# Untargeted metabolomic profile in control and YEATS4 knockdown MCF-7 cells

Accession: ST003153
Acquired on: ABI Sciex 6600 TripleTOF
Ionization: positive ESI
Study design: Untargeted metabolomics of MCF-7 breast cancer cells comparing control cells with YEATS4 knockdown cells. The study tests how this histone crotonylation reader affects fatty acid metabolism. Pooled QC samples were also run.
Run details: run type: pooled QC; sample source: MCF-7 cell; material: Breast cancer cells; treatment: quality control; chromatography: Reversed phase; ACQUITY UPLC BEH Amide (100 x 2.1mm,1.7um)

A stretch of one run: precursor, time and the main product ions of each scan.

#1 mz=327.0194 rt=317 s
{"MZ": [56.061,61.018,69.034,71.048,98.987,124.045,153.074,155.087,156.974,160.909,164.911,203.211,215.034,230.162,250.067,251.054,263.962,269.305], "RelativeIntensity": [7,7,7,7,100,7,7,7,7,7,7,7,7,14,7,7,7,7]}

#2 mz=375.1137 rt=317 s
{"MZ": [98.986,102.056,103.041,116.076,119.979,121.050,129.103,173.136,175.130,176.882,178.178,192.067,232.889,235.183,276.833,277.243,292.900,340.197], "RelativeIntensity": [100,50,50,50,50,50,100,50,50,100,50,50,50,43,50,50,50,50]}

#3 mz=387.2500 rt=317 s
{"MZ": [72.085,84.047,86.096,112.093,129.106,158.107,160.809,175.122,199.087,203.197,209.093,220.758,257.168,258.079,258.251,267.136,297.693,387.254], "RelativeIntensity": [34,17,17,17,17,17,17,51,17,17,34,17,68,17,17,17,17,100]}

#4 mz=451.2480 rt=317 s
{"MZ": [95.965,115.087,143.017,147.038,156.833,158.089,169.895,175.124,182.096,187.114,191.989,240.007,279.158,287.160,304.169,305.177,326.196,451.248], "RelativeIntensity": [17,33,17,17,17,17,17,17,17,17,17,17,17,17,33,17,17,100]}

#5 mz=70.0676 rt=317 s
{"MZ": [41.039,41.949,43.059,44.951,47.973,48.363,49.955,53.017,53.250,53.441,53.577,54.864,56.895,57.141,57.851,65.257,68.052,70.065], "RelativeIntensity": [9,7,9,7,7,9,7,7,7,7,7,7,7,9,7,9,17,100]}

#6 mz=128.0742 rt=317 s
{"MZ": [41.040,42.033,42.945,44.050,46.065,46.953,53.039,54.039,54.892,55.055,56.050,69.036,81.048,82.067,83.065,85.085,86.067,86.910], "RelativeIntensity": [4,4,3,3,3,3,4,7,4,100,4,4,4,58,4,4,4,11]}

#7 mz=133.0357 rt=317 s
{"MZ": [41.041,44.050,44.982,45.987,46.995,55.055,58.996,60.036,61.017,62.906,70.064,72.003,73.082,74.088,82.064,87.027,93.053,121.132], "RelativeIntensity": [33,33,100,33,67,67,33,33,67,33,33,33,33,67,67,33,33,33]}

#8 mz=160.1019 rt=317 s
{"MZ": [46.994,54.987,58.998,60.081,68.054,70.067,72.088,73.005,81.059,82.066,85.015,86.008,88.029,98.061,98.979,100.078,114.042], "RelativeIntensity": [2,4,4,2,2,4,4,2,2,4,2,8,2,2,4,100,8]}

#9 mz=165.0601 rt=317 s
{"MZ": [46.936,53.042,72.066,77.043,80.037,83.000,88.096,91.062,92.053,95.049,100.081,101.012,103.067,105.049,111.007,119.064,123.053,124.026], "RelativeIntensity": [4,4,4,4,4,100,4,4,4,14,4,11,4,7,77,7,7,7]}

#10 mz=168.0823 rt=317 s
{"MZ": [41.041,42.036,56.051,68.052,80.050,82.054,83.063,94.067,95.062,97.080,107.061,109.065,124.093,150.062], "RelativeIntensity": [2,3,3,16,3,11,11,3,100,6,14,9,6,2]}

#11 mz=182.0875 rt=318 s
{"MZ": [65.039,77.038,82.999,91.057,95.052,97.055,98.977,99.984,103.059,107.051,109.065,118.069,119.051,123.045,136.082,137.064,147.047,165.065], "RelativeIntensity": [3,5,2,100,46,2,13,3,3,5,3,8,72,39,29,2,4,2]}

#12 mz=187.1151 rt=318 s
{"MZ": [70.067], "RelativeIntensity": [100]}

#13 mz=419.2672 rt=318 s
{"MZ": [60.047,68.053,70.068,71.087,86.097,87.095,115.087,130.101,149.027,156.118,158.094,160.097,175.126,176.121,177.131,199.143,273.195,419.268], "RelativeIntensity": [2,2,100,3,18,2,2,2,2,2,2,2,6,6,2,2,3,60]}

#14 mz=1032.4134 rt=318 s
{"MZ": [45.903,46.958,77.949,86.096,115.093,175.135,213.247,222.893,263.125,263.230,277.772,389.256,410.031,419.257,423.338,428.053,525.409,1032.424], "RelativeIntensity": [5,5,5,5,5,5,5,5,5,5,5,5,5,18,5,14,14,100]}

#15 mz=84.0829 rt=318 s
{"MZ": [40.916,41.027,41.918,42.037,43.020,45.038,54.001,56.056,57.048,59.029,60.998,64.078,67.055,67.885,68.051,70.083], "RelativeIntensity": [15,34,15,100,17,15,15,34,15,15,17,15,15,15,15,15]}

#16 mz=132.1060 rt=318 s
{"MZ": [41.039,43.058,44.049,53.014,54.009,55.059,56.050,57.065,58.067,60.047,62.931,68.050,69.070,70.064,72.082,73.086,86.096,115.098], "RelativeIntensity": [79,12,87,6,6,12,25,6,19,12,31,6,49,6,62,100,91,12]}

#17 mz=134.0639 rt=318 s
{"MZ": [41.038,43.017,44.050,45.032,46.031,48.019,56.051,58.065,58.993,64.930,70.068,71.051,72.001,74.027,78.035,88.078,107.052,116.050], "RelativeIntensity": [20,20,40,20,20,20,20,40,20,100,40,20,20,60,20,40,20,20]}

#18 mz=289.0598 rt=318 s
{"MZ": [66.974,70.068,72.049,84.086,86.099,88.024,95.057,100.942,112.022,115.087,116.021,140.021,147.045,158.036,186.025,197.041,215.055,243.052], "RelativeIntensity": [9,9,9,26,26,9,9,9,26,17,17,54,17,26,100,34,17,43]}

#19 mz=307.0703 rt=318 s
{"MZ": [47.061,73.032,76.023,84.080,97.984,107.074,112.023,140.021,144.931,158.033,160.049,160.909,186.029,187.031,197.042,214.028,215.059,243.052], "RelativeIntensity": [3,3,3,3,3,3,14,10,7,19,10,10,100,7,7,14,10,21]}

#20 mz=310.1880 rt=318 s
{"MZ": [70.068,81.041,98.061,110.070,114.059,116.071,122.081,123.081,128.037,152.074,170.064,171.077,180.078,188.088,198.083,213.138,218.114,236.139], "RelativeIntensity": [100,20,40,40,40,40,40,40,40,60,80,40,60,60,60,80,40,40]}

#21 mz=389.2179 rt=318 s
{"MZ": [46.065,48.027,55.057,60.049,70.065,72.081,111.045,129.061,130.058,140.058,144.058,162.097,169.139,189.087,193.087,197.133,284.168,371.149], "RelativeIntensity": [7,7,15,7,100,7,15,15,7,7,7,7,96,15,22,37,15,15]}

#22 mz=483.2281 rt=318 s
{"MZ": [104.109,116.074,126.060,138.049,144.036,160.899,188.095,200.086,204.096,234.132,236.904,238.013,238.907,241.728,246.087,263.121,280.133,455.203], "RelativeIntensity": [20,40,100,20,20,20,20,20,20,40,20,20,20,20,40,40,40,40]}

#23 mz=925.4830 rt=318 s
{"MZ": [99.918,186.989,299.824,348.752,349.406,371.185,379.864,388.018,483.222,497.911,512.991,549.155,615.107,674.477,706.149,746.750,827.769,925.481], "RelativeIntensity": [7,7,7,7,7,7,7,7,7,7,7,7,7,7,7,7,14,100]}

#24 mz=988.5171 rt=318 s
{"MZ": [56.936,124.106,205.010,224.876,251.315,252.017,265.112,324.974,395.237,400.823,456.172,500.495,621.859,657.219,687.647,761.780,925.485,988.512], "RelativeIntensity": [1,1,1,1,1,1,1,1,1,1,1,1,1,1,2,1,5,100]}

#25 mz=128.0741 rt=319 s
{"MZ": [41.046,41.952,42.939,44.009,45.010,54.035,55.056,59.003,62.087,62.956,65.037,66.037,69.047,69.961,71.055,82.067,83.064,86.912], "RelativeIntensity": [5,5,5,5,5,11,100,5,5,5,5,5,11,5,5,68,5,11]}

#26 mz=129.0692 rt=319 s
{"MZ": [41.041,42.036,44.051,56.049,59.061,82.064,83.062,100.043], "RelativeIntensity": [3,8,3,5,3,3,100,3]}

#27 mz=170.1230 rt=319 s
{"MZ": [55.055,58.068,82.067,83.074,84.082,96.084,100.081,124.090,128.077,135.066,170.124], "RelativeIntensity": [1,1,1,1,3,1,1,1,6,1,100]}

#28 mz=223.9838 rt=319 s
{"MZ": [58.065,77.042,79.055,83.062,84.084,91.058,93.081,97.073,100.022,100.983,109.079,121.069,124.065,128.067,135.057,154.091,155.031,170.124], "RelativeIntensity": [3,3,3,3,8,5,3,3,3,3,3,5,3,8,3,3,3,100]}

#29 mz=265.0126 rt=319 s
{"MZ": [60.990,81.046,84.100,95.055,109.098,120.087,122.075,136.064,144.050,159.847,160.999,175.798,196.972,216.126,223.983,225.969,229.134,252.011], "RelativeIntensity": [7,13,7,7,7,7,61,7,13,6,6,7,26,7,100,7,7,7]}

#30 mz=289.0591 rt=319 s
{"MZ": [70.067,75.110,82.068,84.083,88.044,97.012,112.025,115.089,116.023,120.100,124.045,140.020,158.031,168.014,186.029,215.057,243.054,271.109], "RelativeIntensity": [8,8,8,17,17,8,34,8,17,8,8,100,53,17,82,48,34,17]}

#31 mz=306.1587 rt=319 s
{"MZ": [56.057,70.064,74.947,84.084,94.040,95.066,96.069,104.058,110.072,112.028,114.075,123.070,130.093,147.117,158.033,186.031,243.048,271.105], "RelativeIntensity": [20,20,20,80,20,20,20,20,20,40,20,20,40,40,40,100,100,40]}

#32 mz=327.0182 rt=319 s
{"MZ": [59.049,70.064,72.046,77.021,98.987,102.049,122.020,134.930,137.077,155.087,156.969,160.174,165.099,183.934,186.031,189.018,210.090,234.176], "RelativeIntensity": [4,8,8,4,100,4,4,4,4,20,4,4,4,4,4,8,4,4]}

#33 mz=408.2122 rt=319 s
{"MZ": [60.045,70.048,72.080,77.097,82.072,84.048,85.078,86.043,96.048,98.067,98.987,108.049,126.058,138.053,144.073,186.083,204.094,205.123], "RelativeIntensity": [35,17,17,17,17,35,17,17,17,17,17,17,100,69,52,52,86,69]}

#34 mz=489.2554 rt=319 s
{"MZ": [70.070,75.995,104.052,118.089,126.058,127.884,128.070,136.944,144.053,148.070,155.072,157.900,176.883,183.154,211.151,245.140,279.111,489.259], "RelativeIntensity": [42,11,11,21,11,11,11,11,11,11,11,11,11,53,100,21,32,32]}

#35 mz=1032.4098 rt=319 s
{"MZ": [135.084,183.152,211.153,259.006,263.817,283.004,342.196,395.364,423.327,428.054,447.855,481.463,489.204,495.740,507.544,507.956,525.391,607.827], "RelativeIntensity": [20,20,20,20,20,20,20,20,40,60,20,20,20,20,20,20,100,40]}

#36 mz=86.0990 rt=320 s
{"MZ": [40.938,41.045,48.062,49.996,52.006,53.986,57.025,57.998,59.001,61.028,69.991,71.074,72.974,74.970,75.953,82.075,83.937,84.095], "RelativeIntensity": [100,100,100,100,100,100,100,100,100,100,100,100,100,100,100,100,100,100]}

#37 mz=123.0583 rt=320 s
{"MZ": [41.028,42.035,44.015,51.026,53.040,68.051,77.040,78.036,79.046,80.050,81.038,82.054,84.031,94.067,96.055,105.049,106.035,123.061], "RelativeIntensity": [9,59,2,2,15,4,9,23,2,100,2,2,2,6,2,2,4,16]}

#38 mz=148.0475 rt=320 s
{"MZ": [41.040,44.979,46.996,57.073,67.056,69.062,74.009,84.083,88.025,102.001,120.013], "RelativeIntensity": [5,3,16,3,22,3,100,27,15,9,6]}

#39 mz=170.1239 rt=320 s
{"MZ": [55.055,58.066,82.067,83.077,84.083,97.092,100.078,124.090,128.075,170.122], "RelativeIntensity": [1,1,1,2,5,1,1,1,6,100]}

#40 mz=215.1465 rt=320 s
{"MZ": [56.050,58.069,60.082,70.068,72.082,83.078,84.084,98.064,98.978,100.077,112.076,128.073,169.140,170.121], "RelativeIntensity": [3,5,4,4,100,3,3,3,3,3,3,11,3,74]}

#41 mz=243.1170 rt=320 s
{"MZ": [41.024,43.028,58.983,70.064,72.081,74.025,81.074,82.067,84.042,85.077,88.042,98.975,108.024,110.076,112.031,116.014,148.900,167.102], "RelativeIntensity": [33,67,33,67,67,67,33,100,33,67,67,67,33,67,33,33,67,33]}

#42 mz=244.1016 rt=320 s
{"MZ": [43.019,52.970,70.070,71.078,82.067,82.998,84.046,94.930,95.064,96.083,98.064,98.980,101.015,110.076,111.057,173.096,181.083,198.094], "RelativeIntensity": [11,11,11,11,11,11,21,11,21,11,11,11,11,100,21,21,21,32]}

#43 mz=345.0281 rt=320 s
{"MZ": [49.006,70.066,83.060,93.125,101.015,123.061,130.934,149.058,169.065,171.117,213.184,241.093,250.016,253.119,259.989,265.119,280.028,281.309], "RelativeIntensity": [33,100,33,33,33,33,67,33,33,33,29,33,33,33,33,33,33,33]}

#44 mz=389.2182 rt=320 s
{"MZ": [60.046,70.066,72.081,109.065,111.044,125.046,129.058,130.068,159.107,169.140,175.070,180.078,187.118,193.095,197.133,201.086,201.920,389.218], "RelativeIntensity": [9,58,9,5,14,5,9,5,9,100,5,5,9,9,27,5,5,9]}

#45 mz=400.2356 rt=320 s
{"MZ": [70.066,101.065,104.055,127.092,129.104,133.051,150.060,155.086,169.141,170.049,197.135,204.104,212.108,231.196,254.164,265.177,283.186,311.185], "RelativeIntensity": [100,20,60,40,40,20,20,40,60,20,60,20,80,20,60,40,100,40]}

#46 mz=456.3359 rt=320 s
{"MZ": [40.961,70.067,72.080,84.080,86.099,99.069,101.110,129.112,130.090,139.915,147.115,150.067,176.881,185.168,226.161,244.175,357.260,456.332], "RelativeIntensity": [3,8,6,6,3,3,3,3,3,3,8,3,6,11,8,100,6,23]}

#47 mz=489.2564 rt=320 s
{"MZ": [70.068,104.055,106.891,122.158,137.913,148.068,151.038,166.059,169.136,176.890,183.152,211.151,217.142,244.169,245.142,279.107,342.194,456.335], "RelativeIntensity": [33,22,11,11,11,22,11,11,11,11,100,94,22,44,33,60,22,22]}

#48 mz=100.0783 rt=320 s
{"MZ": [41.030,41.990,43.017,44.014,44.974,48.076,48.939,50.070,51.932,54.033,55.044,56.052,58.028,59.049,64.019,82.064,83.062,100.075], "RelativeIntensity": [50,43,50,100,43,43,43,43,43,43,50,43,100,50,43,50,50,100]}

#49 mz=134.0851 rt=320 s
{"MZ": [40.029,41.041,42.031,43.057,44.054,45.037,46.029,56.051,58.065,64.930,68.050,70.065,72.078,74.027,81.871,88.082,107.048,118.109], "RelativeIntensity": [5,11,5,16,5,11,5,11,100,11,11,27,5,16,5,16,5,5]}

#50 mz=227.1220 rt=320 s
{"MZ": [57.034,70.067,70.992,72.920,79.056,82.055,84.083,85.030,86.038,95.067,97.063,98.072,99.032,107.049,109.068,110.070,122.073,130.055], "RelativeIntensity": [6,12,6,6,12,6,100,23,6,12,6,46,6,6,6,6,12,40]}

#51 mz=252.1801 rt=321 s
{"MZ": [53.020,60.977,70.051,82.029,83.054,85.024,86.058,89.018,98.064,99.059,101.062,103.965,114.024,155.120,161.079,188.042,223.979,224.983], "RelativeIntensity": [33,33,33,33,33,33,33,33,33,100,100,33,33,100,67,67,100,67]}

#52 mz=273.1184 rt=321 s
{"MZ": [40.928,60.967,69.039,70.065,75.029,81.045,95.064,114.131,119.007,123.059,130.069,136.013,139.059,140.113,141.069,149.046,150.057,252.185], "RelativeIntensity": [13,13,13,13,13,26,13,13,13,78,13,13,13,13,100,13,13,26]}

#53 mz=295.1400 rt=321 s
{"MZ": [43.003,66.960,70.063,71.926,79.095,85.052,95.063,98.067,102.060,103.059,109.117,116.954,120.087,122.074,123.056,129.082,130.055,174.064], "RelativeIntensity": [5,5,5,5,5,9,5,5,5,9,5,5,100,9,9,5,5,9]}

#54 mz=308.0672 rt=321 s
{"MZ": [46.060,63.043,70.067,76.020,82.030,84.047,86.094,95.052,116.012,120.083,125.072,142.039,146.101,151.059,154.156,158.029,176.083,186.029], "RelativeIntensity": [33,67,67,67,33,33,33,33,33,67,67,67,33,100,33,33,100,67]}

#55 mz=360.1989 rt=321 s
{"MZ": [58.066,70.029,72.077,84.047,86.096,87.059,92.014,97.046,110.033,116.065,125.883,127.040,130.053,132.101,138.089,201.133,215.148,241.117], "RelativeIntensity": [40,40,20,40,100,20,60,20,20,20,20,20,40,40,20,40,40,40]}

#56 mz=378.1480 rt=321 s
{"MZ": [47.022,58.056,58.993,70.069,76.024,84.046,110.032,116.018,120.089,130.056,133.046,135.087,139.032,146.069,174.066,179.052,231.089,233.063], "RelativeIntensity": [9,9,9,26,43,17,9,17,17,26,9,17,9,87,100,26,43,17]}

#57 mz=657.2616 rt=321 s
{"MZ": [81.026,94.929,126.057,126.867,138.061,139.915,144.009,185.939,186.077,197.043,200.954,204.098,215.055,219.082,232.096,256.090,274.102,292.119], "RelativeIntensity": [17,17,17,34,17,17,17,17,34,17,17,34,17,17,17,17,100,51]}

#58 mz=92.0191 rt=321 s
{"MZ": [40.026,41.973,42.975,44.054,45.979,46.966,48.037,50.007,50.958,55.916,56.047,57.975,59.986,61.008,61.917,63.886,64.037,65.003], "RelativeIntensity": [86,86,86,100,86,100,86,86,86,86,100,86,86,86,86,86,100,86]}

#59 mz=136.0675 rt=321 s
{"MZ": [46.996,53.999,55.033,56.049,62.994,64.971,67.029,71.076,73.031,75.997,77.013,91.057,92.025,94.045,107.049,109.054,119.038,136.067], "RelativeIntensity": [3,3,3,6,3,11,16,3,6,3,8,14,30,11,6,8,100,38]}

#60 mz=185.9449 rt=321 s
{"MZ": [56.051,57.035,74.063,74.877,84.993,92.027,93.057,95.051,98.975,102.970,106.066,110.001,113.012,119.038,123.055,126.098,136.060,144.060], "RelativeIntensity": [33,33,67,33,67,33,33,67,33,67,67,33,33,67,67,100,33,33]}

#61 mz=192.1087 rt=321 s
{"MZ": [43.021,44.048,57.072,70.068,86.047,98.060,103.970,107.078,131.074,131.988,133.095,133.998,135.846,146.101,147.112,148.112,164.055,174.088], "RelativeIntensity": [12,12,12,12,12,12,12,12,10,12,10,12,10,23,100,12,12,12]}

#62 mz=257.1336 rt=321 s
{"MZ": [41.927,74.062,80.984,82.068,83.063,86.061,98.983,99.936,100.057,104.908,110.072,119.946,124.042,125.049,126.964,147.977,156.083,192.106], "RelativeIntensity": [6,22,6,11,11,6,11,6,6,6,77,11,6,6,6,100,44,22]}

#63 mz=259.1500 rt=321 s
{"MZ": [40.961,60.057,70.069,71.054,74.024,84.046,85.035,102.056,110.067,112.090,115.090,116.074,130.101,147.976,156.081,158.100,175.122,201.107], "RelativeIntensity": [4,33,100,8,8,8,8,15,8,11,11,47,28,8,8,19,73,11]}

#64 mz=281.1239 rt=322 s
{"MZ": [57.072,62.921,70.031,85.032,98.062,101.066,102.058,103.059,110.044,115.056,120.084,129.053,130.112,149.036,150.033,151.034,175.126,200.084], "RelativeIntensity": [4,4,4,4,8,4,4,8,4,4,100,4,4,8,12,8,8,8]}

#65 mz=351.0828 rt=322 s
{"MZ": [74.079,91.060,107.013,113.034,120.084,171.051,176.044,196.861,203.933,204.128,220.958,231.008,231.196,241.027,252.096,270.207,275.251,343.000], "RelativeIntensity": [33,33,33,33,100,67,33,33,67,33,33,29,29,33,33,33,33,33]}

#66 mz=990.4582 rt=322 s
{"MZ": [83.086,143.038,158.931,207.819,228.207,232.049,263.182,263.711,298.273,333.922,355.686,382.039,404.014,428.004,448.467,499.841,599.485,990.444], "RelativeIntensity": [4,4,4,4,4,4,4,4,4,4,4,4,4,8,4,4,4,100]}

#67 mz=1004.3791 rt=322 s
{"MZ": [43.962,55.034,113.850,129.157,185.947,186.943,196.979,311.266,314.097,359.287,393.680,394.260,395.288,404.848,428.053,497.353,990.431,1004.381], "RelativeIntensity": [4,4,4,4,4,4,4,4,4,4,4,4,7,4,7,25,21,100]}

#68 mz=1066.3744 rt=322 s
{"MZ": [46.041,53.069,138.071,164.168,186.144,306.268,332.914,340.166,366.185,372.998,381.704,395.277,399.662,400.370,400.665,408.657,1004.390,1066.386], "RelativeIntensity": [2,2,2,2,2,2,2,2,2,2,2,2,2,2,2,4,14,100]}

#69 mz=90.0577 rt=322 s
{"MZ": [44.051], "RelativeIntensity": [100]}

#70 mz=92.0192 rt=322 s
{"MZ": [42.035,44.050,45.054,46.056,47.040], "RelativeIntensity": [5,100,4,4,4]}

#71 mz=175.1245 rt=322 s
{"MZ": [55.056,58.065,60.057,68.051,70.068,71.055,72.083,73.012,74.009,84.079,86.062,100.026,102.039,116.080,130.100], "RelativeIntensity": [3,13,6,100,65,3,4,3,4,3,59,3,3,3,4]}

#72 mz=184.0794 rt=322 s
{"MZ": [44.053,45.033,56.053,58.067,60.083,70.067,71.075,83.000,83.946,84.048,86.098,98.986,101.011,104.111,111.008,125.002,149.043,166.070], "RelativeIntensity": [4,11,4,4,11,7,21,20,4,4,70,58,11,11,11,100,7,7]}

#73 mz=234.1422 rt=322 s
{"MZ": [44.051,45.033,58.064,73.029,82.999,85.029,86.096,103.044,111.045,123.058,124.999,146.084,151.870,155.075,156.069,173.086,191.157,217.113], "RelativeIntensity": [3,3,6,6,6,100,6,6,14,9,6,6,6,11,6,9,9,6]}

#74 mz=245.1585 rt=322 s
{"MZ": [44.049,45.010,57.033,58.066,59.074,60.081,68.052,70.067,84.084,86.068,100.081,114.060,124.078,140.073,142.034,150.014,158.087,245.160], "RelativeIntensity": [4,4,4,27,7,34,7,83,7,7,36,35,7,18,18,7,7,100]}
